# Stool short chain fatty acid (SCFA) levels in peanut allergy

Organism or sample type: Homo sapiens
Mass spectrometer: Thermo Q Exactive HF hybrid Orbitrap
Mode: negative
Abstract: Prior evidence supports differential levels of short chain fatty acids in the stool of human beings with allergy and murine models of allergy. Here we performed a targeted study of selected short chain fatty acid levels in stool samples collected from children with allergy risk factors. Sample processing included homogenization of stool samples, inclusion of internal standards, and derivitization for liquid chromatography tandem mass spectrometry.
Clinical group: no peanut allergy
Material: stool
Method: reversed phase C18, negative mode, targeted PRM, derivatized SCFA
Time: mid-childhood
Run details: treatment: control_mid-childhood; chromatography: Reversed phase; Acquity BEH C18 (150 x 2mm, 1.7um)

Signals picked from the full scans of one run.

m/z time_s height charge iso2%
438.8745 299 7.4e3 - -
365.9026 299 6.6e3 - -
166.0138 299 7.4e3 - -
242.8746 299 6.5e3 - -
441.8933 299 5.8e3 - -
185.9156 299 5.3e3 - -
249.0308 299 5.0e3 - -
327.9216 299 3.2e4 - -
174.9965 299 2.5e4 - -
237.8976 299 6.0e3 - -
177.9517 299 5.8e3 - -
257.8195 299 5.6e3 - -
216.9370 299 5.5e3 - -
333.8957 300 6.2e3 - -
322.9141 300 6.1e3 - -
390.8925 300 5.5e3 - -
422.9455 300 5.7e3 - -
345.8647 301 7.0e3 - -
339.9124 301 6.5e3 - -
355.8618 301 6.2e3 - -
160.9147 301 5.8e3 - -
288.9150 301 5.4e3 - -
402.8993 301 1.1e4 - -
166.0136 301 7.8e3 - -
272.9444 301 5.4e3 - -
481.8773 301 5.0e3 - -
226.9004 301 5.9e3 - -
320.8914 301 6.5e3 - -
236.1041 301 5.5e3 - -
255.8223 301 5.0e3 - -
224.9133 302 1.1e4 - -
193.9318 302 8.3e3 - -
228.9636 302 7.3e3 - -
224.8829 302 5.8e3 - -
352.9198 302 5.7e3 - -
320.8646 302 5.1e3 - -
166.0136 302 8.6e3 - -
411.8554 302 7.5e3 - -
227.9667 302 6.4e3 - -
151.0392 302 6.4e3 - -
172.8674 302 6.0e3 - -
434.8738 302 5.8e3 - -
222.9194 302 5.5e3 - -
184.8953 302 5.4e3 - -
259.9196 302 5.4e3 - -
292.8706 302 5.1e3 - -
185.0272 302 2.1e4 - -
174.9149 302 2.3e4 - -
199.8992 302 1.6e4 - -
180.9299 302 1.1e4 - -
360.1055 302 9.8e3 - -
301.0310 302 7.7e3 - -
207.8784 302 6.7e3 - -
198.9223 302 5.9e3 - -
214.9484 302 5.8e3 - -
186.8876 302 5.8e3 - -
180.8122 303 8.3e3 - -
355.8558 303 7.5e3 - -
357.0846 303 7.2e3 - -
365.9027 303 6.4e3 - -
329.8389 303 5.8e3 - -
223.9020 303 9.8e3 - -
225.0619 303 7.0e3 - -
344.9795 303 5.3e3 - -
281.8552 303 6.1e3 - -
419.0830 303 5.4e3 - -
339.9125 303 5.9e3 - -
182.9211 304 1.8e4 - -
293.0897 304 1.1e4 - -
208.0725 304 8.0e3 - -
308.9075 304 6.6e3 - -
407.1216 304 6.3e3 - -
284.9551 304 6.0e3 - -
199.8992 304 1.6e4 - -
334.1163 304 1.4e4 - -
308.1005 304 1.4e4 - -
463.8967 304 6.7e3 - -
384.8630 304 6.2e3 - -
192.9323 304 5.6e3 - -
434.8744 304 5.4e3 - -
181.0162 304 1.2e4 - -
259.9196 304 7.2e3 - -
295.9056 304 5.8e3 - -
177.9517 304 5.3e3 - -
276.9801 304 5.1e3 - -
270.9488 305 5.9e3 - -
151.0393 305 5.9e3 - -
209.9291 305 5.4e3 - -
427.1477 305 2.1e4 - -
210.9296 305 6.4e3 - -
317.8925 305 6.3e3 - -
174.9134 305 2.1e4 - -
235.8603 305 1.3e4 - -
162.9818 305 5.5e3 - -
356.9245 305 5.1e3 - -
318.8753 306 6.6e3 - -
164.8948 306 6.7e3 - -
160.9147 306 5.0e3 - -
207.8777 307 7.9e3 - -
254.9418 307 7.3e3 - -
168.9232 307 5.4e3 - -
261.9200 307 5.3e3 - -
483.8548 307 5.2e3 - -
237.9561 307 5.0e3 - -
331.1226 307 1.2e4 - -
222.9616 307 8.8e3 - -
207.0510 307 6.2e3 - -
322.1526 307 5.6e3 - -
323.9387 307 5.1e3 - -
395.1214 307 1.2e4 - -
244.9397 307 9.2e3 - -
308.1369 307 9.1e3 - -
414.8906 307 7.0e3 - -
222.8858 307 6.9e3 - -
238.8709 307 5.3e3 - -
184.9499 307 5.1e3 - -
323.1001 307 9.0e3 - -
411.8554 307 7.4e3 - -
333.8956 307 6.7e3 - -
290.8738 307 6.4e3 - -
327.8600 307 5.2e3 - -
469.9137 307 5.1e3 - -
235.8618 308 1.6e4 - -
154.9457 308 6.1e3 - -
226.9007 308 5.4e3 - -
400.9100 308 5.1e3 - -
366.9312 308 7.6e3 - -
423.8435 308 6.5e3 - -
456.8796 308 5.3e3 - -
175.1161 308 3.4e4 - -
243.1043 308 8.7e3 - -
287.9131 308 5.5e3 - -
182.9208 309 1.6e4 - -
199.8993 309 1.5e4 - -
180.8128 309 7.6e3 - -
267.9090 309 5.2e3 - -
356.9413 309 6.8e3 - -
250.8843 309 6.4e3 - -
311.8523 309 5.8e3 - -
181.0157 309 1.2e4 - -
166.0138 309 8.1e3 - -
222.9156 309 6.1e3 - -
155.8733 309 5.9e3 - -
361.9676 309 3.3e4 - -
235.9904 309 1.6e4 - -
389.9411 309 7.6e3 - -
363.9789 309 7.2e3 - -
320.8914 309 7.1e3 - -
339.9127 309 6.8e3 - -
163.8967 309 6.5e3 - -
228.9941 309 6.3e3 - -
300.0590 310 1.2e4 - -
237.9076 310 6.1e3 - -
361.0466 310 3.2e4 - -
367.0432 310 1.2e4 - -
450.9960 310 1.1e4 - -
399.9700 310 7.9e3 - -
375.0929 310 7.1e3 - -
190.9042 310 5.3e3 - -
364.9728 310 1.2e4 - -
396.9543 310 1.2e4 - -
381.0151 310 1.0e4 - -
236.9122 310 7.3e3 - -
303.9324 310 6.5e3 - -
235.9927 310 6.3e3 - -
196.9434 310 5.2e3 - -
348.0566 310 3.0e4 - -
389.0254 310 2.9e4 - -
397.9728 310 1.9e4 - -
416.0444 310 1.3e4 - -
363.0040 310 1.1e4 - -
391.0225 310 1.1e4 - -
365.0042 310 1.0e4 - -
432.9918 310 8.0e3 - -
345.0032 310 7.2e3 - -
422.9456 310 6.5e3 - -
285.1712 310 6.2e3 - -
295.8820 310 5.5e3 - -
160.9147 310 5.2e3 - -
361.0561 311 1.3e4 - -
430.9913 311 1.1e4 - -
457.9844 311 8.1e3 - -
253.1276 311 7.0e3 - -
169.0500 311 6.9e3 - -
366.9996 311 6.7e3 - -
327.0722 311 6.2e3 - -
222.9194 311 5.9e3 - -
200.9402 311 5.6e3 - -
197.0428 311 5.2e3 - -
318.9525 311 5.2e3 - -
383.0286 311 1.4e4 - -
199.8990 311 1.3e4 - -
387.9442 311 1.0e4 - -
332.0638 311 9.5e3 - -
166.0137 311 7.0e3 - -
465.9602 311 6.7e3 - -
439.4252 311 6.0e3 - -
154.9457 311 5.9e3 - -
256.9373 311 5.4e3 - -
400.0574 311 2.4e4 - -
